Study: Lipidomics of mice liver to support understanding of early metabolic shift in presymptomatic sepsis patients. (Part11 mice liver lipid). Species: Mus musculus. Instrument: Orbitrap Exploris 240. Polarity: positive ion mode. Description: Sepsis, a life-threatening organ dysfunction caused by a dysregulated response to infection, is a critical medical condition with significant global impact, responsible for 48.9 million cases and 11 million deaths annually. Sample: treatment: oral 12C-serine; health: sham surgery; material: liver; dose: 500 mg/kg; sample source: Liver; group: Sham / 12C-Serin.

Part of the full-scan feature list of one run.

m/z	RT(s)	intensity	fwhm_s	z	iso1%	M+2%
452.394	968	3.0e5	8	-	-	-
936.567	968	2.5e5	6	-	-	-
939.692	968	2.5e5	4	-	-	-
965.712	968	2.2e5	7	-	-	-
913.797	969	9.2e5	5	-	-	-
935.683	969	5.8e5	5	1	68	-
962.703	969	5.6e5	5	1	68	32
810.600	969	2.8e5	5	1	65	-
227.451	969	2.4e5	5	-	-	-
218.195	969	2.3e5	3	-	-	-
682.180	969	2.1e5	6	-	-	-
971.732	970	5.8e5	7	1	76	-
961.698	970	3.9e5	4	-	-	-
912.799	970	3.6e5	5	-	-	-
710.395	970	3.1e5	11	1	44	-
476.306	970	2.5e5	7	-	-	-
432.280	970	2.2e5	17	-	-	-
982.876	970	7.2e5	7	1	57	-
968.861	970	6.6e5	5	-	-	-
700.596	970	3.9e5	7	-	-	-
714.619	970	3.6e5	3	-	-	-
988.717	970	2.9e5	5	-	-	-
715.622	970	2.7e5	2	-	-	-
760.463	970	2.5e5	116	-	-	-
782.723	971	4.5e5	9	1	49	-
838.785	971	2.7e5	7	1	67	-
781.582	971	2.3e5	4	-	-	-
952.831	972	1.6e6	5	1	58	-
964.833	972	1.3e6	4	1	75	-
976.830	972	9.0e5	5	1	61	-
990.848	972	5.2e5	5	1	71	-
917.700	972	2.1e5	4	-	-	-
720.539	972	2.0e5	10	-	-	-
902.732	972	1.9e5	3	-	-	-
980.862	972	2.2e6	5	1	59	-
943.715	972	2.0e6	4	1	62	-
953.758	972	1.2e6	5	1	65	-
966.846	972	1.0e6	5	1	59	-
1004.864	972	9.7e5	5	1	75	-
969.731	972	9.4e5	5	1	75	-
1424.390	972	3.9e5	4	1	137	-
929.756	973	2.4e6	11	1	63	-
945.727	973	1.6e6	13	1	61	-
787.678	973	2.1e5	5	-	-	-
979.774	974	2.5e5	5	-	-	-
808.739	974	2.4e5	8	-	-	-
1100.312	974	1.7e6	4	2	209	-
936.288	975	4.4e5	3	2	159	-
839.710	975	2.7e5	6	1	59	-
860.770	976	1.7e6	5	1	58	20
865.725	976	9.8e5	5	1	57	20
881.700	976	5.4e5	4	1	61	27
721.580	976	3.5e5	13	-	-	-
278.893	976	1.9e5	13	-	-	-
685.436	976	1.9e5	11	1	56	-
886.786	977	1.2e6	5	1	64	-
891.741	977	7.5e5	5	1	62	17
907.716	977	4.6e5	5	1	64	25
972.751	977	3.5e5	5	-	-	-
955.772	978	7.7e5	6	1	65	24
1006.879	978	4.9e5	7	1	81	31
943.851	978	3.5e5	6	-	-	-
992.864	978	2.3e5	8	1	67	-
931.763	978	5.0e5	11	-	-	-
912.801	978	3.1e5	5	1	75	-
955.851	979	1.0e6	5	-	-	-
216.923	979	2.7e5	30	-	-	-
899.789	980	2.1e6	5	-	-	-
903.741	980	2.0e6	5	-	-	-
940.833	980	7.3e5	5	-	-	-
1137.321	981	1.3e6	3	-	-	-
870.831	981	4.1e5	3	-	-	-
857.830	982	2.6e6	4	1	57	19
828.792	982	1.2e6	4	-	-	-
884.854	982	6.0e5	3	-	-	-
833.748	982	5.4e5	3	-	-	-
856.818	982	4.2e5	5	-	-	-
855.813	982	3.1e5	3	-	-	-
849.724	982	2.4e5	3	-	-	-
899.874	982	2.1e5	3	-	-	-
827.710	982	1.1e6	4	1	53	-
852.800	982	5.8e5	7	1	73	-
801.694	982	5.1e5	5	1	54	-
843.684	982	4.7e5	3	1	55	-
973.298	982	4.2e5	3	2	189	-
869.699	983	2.4e6	5	1	63	24
796.738	983	1.3e6	6	1	52	20
864.801	983	5.9e5	3	1	57	-
514.395	984	2.0e5	25	-	-	-
721.207	984	1.9e5	4	-	-	-
915.814	984	7.1e5	5	-	-	-
973.745	984	3.4e5	5	1	67	-
274.274	984	2.6e5	37	-	-	-
203.086	985	8.8e5	4	-	-	-
964.717	985	6.2e5	5	1	73	-
948.733	985	6.0e5	3	-	-	-
889.802	985	5.0e5	5	-	-	-
938.703	985	3.9e5	4	1	69	-
888.802	985	3.6e5	5	-	-	-
963.711	985	3.1e5	5	-	-	-
992.738	985	2.7e5	7	-	-	-
227.450	985	2.3e5	5	-	-	-
218.699	985	2.2e5	3	-	-	-
681.845	985	2.0e5	7	-	-	-
732.546	985	2.0e5	11	-	-	-
526.432	986	4.5e5	355	-	-	-
937.700	986	3.6e5	5	-	-	-
424.363	986	3.1e5	5	-	-	-
723.535	986	2.9e5	21	-	-	-
762.562	986	2.8e5	7	-	-	-
914.817	986	2.7e5	6	-	-	-
701.526	986	2.7e5	8	-	-	-
782.083	986	2.0e5	11	2	133	-
570.458	986	3.2e5	389	-	-	-
484.385	986	2.9e5	60	-	-	-
774.691	986	2.3e5	211	-	-	-
540.447	986	2.2e5	12	-	-	-
1006.720	986	2.0e5	4	-	-	-
982.880	987	1.8e6	5	1	61	-
1174.330	987	1.0e6	3	2	201	-
968.864	987	8.3e5	5	1	70	-
954.847	987	7.4e5	6	1	65	-
810.603	987	1.9e5	7	-	-	-
931.773	988	1.5e6	5	1	65	29
947.740	988	8.7e5	8	1	65	31
1010.307	990	3.0e5	3	2	190	-
810.755	991	5.6e5	9	1	52	-
815.710	992	3.6e5	7	1	53	17
866.818	992	3.5e5	7	-	-	-
953.835	992	3.0e5	9	-	-	-
862.786	992	6.5e5	5	1	63	25
867.741	992	4.1e5	5	1	58	21
883.715	992	2.3e5	5	1	57	23
957.789	992	2.1e5	9	1	72	-
893.757	993	5.6e5	5	1	57	17
909.731	993	3.0e5	5	1	63	31
888.802	994	8.7e5	5	1	71	-
1211.340	994	5.5e5	4	2	233	-
914.816	994	3.4e5	5	1	67	-
919.773	994	2.0e5	5	1	59	-
1047.316	996	2.3e5	3	2	192	-
1248.349	999	4.2e5	3	2	218	-
804.489	999	2.0e5	273	-	-	-
917.828	1000	3.7e5	5	-	-	-
752.562	1000	2.3e5	11	-	-	-
892.833	1000	1.3e6	4	1	66	23
871.715	1000	1.3e6	4	1	62	27
880.831	1000	1.1e6	5	1	49	14
829.725	1000	7.8e5	5	1	60	14
866.817	1000	3.6e5	5	1	68	-
845.699	1000	2.5e5	5	1	75	-
966.733	1000	2.0e5	5	-	-	-
930.846	1001	2.5e6	5	1	51	-
944.864	1001	2.5e6	5	1	70	34
824.770	1001	1.8e6	5	1	52	18
956.863	1001	5.3e5	5	1	57	-
943.842	1001	2.4e5	4	-	-	-
701.526	1001	2.2e5	7	-	-	-
817.941	1001	2.0e5	5	-	-	-
923.746	1002	2.6e6	6	1	66	30
984.895	1002	1.4e6	4	1	73	28
202.078	1002	1.4e6	5	1	11	-
933.789	1002	1.3e6	5	1	63	23
949.760	1002	7.5e5	5	1	61	36
970.879	1002	5.7e5	4	1	74	-
203.086	1002	2.7e5	5	-	-	-
848.516	1002	2.1e5	274	-	-	-
1084.327	1002	2.0e5	3	2	192	-
1285.859	1005	7.2e5	3	2	160	-
1285.359	1005	2.7e5	3	-	-	-
843.741	1008	2.0e5	9	1	55	-
1121.835	1009	2.9e5	3	2	122	-
1322.869	1010	4.9e5	3	2	166	-
838.786	1010	3.3e5	9	1	63	18
890.816	1010	2.7e5	6	1	60	-
278.893	1010	1.9e5	130	-	-	-
1354.251	1011	5.0e5	4	1	80	47
696.608	1011	3.9e5	5	1	44	13
1338.277	1012	2.3e6	4	1	93	48
369.352	1012	1.8e6	4	1	30	-
1333.323	1012	1.4e6	3	1	95	49
675.678	1012	6.8e5	4	1	52	14
680.634	1012	5.6e5	4	1	53	13
1337.267	1012	3.1e5	4	-	-	-
960.895	1016	7.5e5	5	1	69	28
930.848	1016	7.4e5	5	1	74	-
935.804	1016	4.4e5	5	1	60	26
986.911	1016	3.9e5	6	1	71	30
904.833	1017	1.5e6	5	1	67	28
878.817	1017	9.5e5	4	1	66	-
909.788	1017	9.1e5	5	1	55	19
883.772	1017	5.7e5	4	1	67	21
934.879	1017	5.4e5	5	1	56	21
925.762	1017	4.4e5	5	1	69	27
946.880	1017	3.2e5	5	1	67	30
899.746	1017	2.6e5	5	1	74	36
951.778	1017	2.5e5	5	1	63	27
920.864	1017	2.4e5	4	1	63	-
956.863	1017	2.2e5	5	1	59	-
852.801	1017	6.3e5	5	1	65	18
857.757	1017	4.4e5	5	1	63	19
908.863	1017	4.3e5	5	1	53	23
873.730	1017	2.3e5	5	1	48	-
1396.887	1019	2.4e5	4	2	160	-
880.833	1032	4.7e5	5	1	62	26
936.895	1032	2.9e5	5	1	61	23
885.788	1032	2.7e5	5	1	65	18
908.863	1047	2.9e5	5	1	68	25
964.927	1047	2.1e5	5	1	63	25
371.241	1129	7.0e5	273	-	-	-
203.086	1137	4.7e5	3	-	-	-
701.192	1137	4.0e5	3	-	-	-
803.592	1137	3.6e5	4	-	-	-
764.572	1137	3.3e5	3	-	-	-
338.342	1137	3.2e5	193	-	-	-
819.600	1137	2.7e5	3	1	20	-
753.062	1137	2.7e5	3	-	-	-
796.584	1137	2.6e5	4	1	52	-
572.437	1137	2.4e5	125	-	-	-
811.606	1137	2.4e5	3	-	-	-
681.846	1137	2.2e5	4	-	-	-
665.499	1137	2.2e5	13	-	-	-
473.377	1137	2.2e5	121	-	-	-
832.606	1137	2.2e5	4	-	-	-
549.507	1137	2.1e5	74	-	-	-
662.833	1137	2.0e5	6	3	78	-
777.235	1137	2.0e5	5	-	-	-
675.509	1137	2.0e5	3	-	-	-
745.548	1137	2.0e5	11	-	-	-
228.105	1207	9.0e5	184	-	-	-
685.436	1225	2.4e5	272	-	-	-
294.939	1237	2.2e5	190	-	-	-
243.942	1240	2.6e5	183	-	-	-
721.579	1253	4.1e5	273	-	-	-
216.923	1255	4.8e5	258	-	-	-
345.898	1256	1.9e5	152	-	-	-
420.885	1258	3.0e5	59	-	-	-
217.105	1258	2.5e5	49	-	-	-
360.363	1259	1.4e6	340	1	30	4
488.873	1259	2.5e5	29	-	-	-
624.847	1259	2.0e5	7	-	-	-
692.835	1259	1.9e5	7	-	-	-
226.951	1260	2.0e6	9	1	4	-
362.926	1260	6.4e5	7	1	9	-
272.944	1260	5.2e5	8	-	-	-
295.957	1260	4.2e5	5	-	-	-
408.919	1260	3.6e5	7	1	22	12
476.907	1260	2.4e5	7	1	19	-
612.881	1260	2.2e5	6	-	-	-
430.914	1261	9.4e5	7	1	7	-
498.901	1261	6.0e5	7	1	9	-
566.889	1261	6.0e5	7	1	9	-
395.411	1261	3.2e5	3	1	33	-
838.839	1261	2.6e5	5	-	-	-
446.888	1261	2.1e5	7	-	-	-
634.876	1262	5.3e5	5	-	-	-
702.864	1262	4.2e5	5	1	13	-
242.925	1262	3.1e5	7	-	-	-
770.851	1262	3.0e5	5	1	18	-
544.894	1262	2.3e5	6	1	21	-
424.897	1262	3.3e5	7	-	-	-
560.871	1262	2.8e5	6	-	-	-
492.884	1262	2.5e5	7	-	-	-
628.859	1262	2.2e5	5	-	-	-
680.869	1262	2.0e5	6	1	22	-
288.922	1263	7.5e5	13	1	6	-
300.895	1263	2.0e5	7	-	-	-
758.569	1280	3.6e5	3	1	48	-
786.600	1280	2.2e5	3	1	40	22
782.569	1280	2.1e5	3	1	51	-
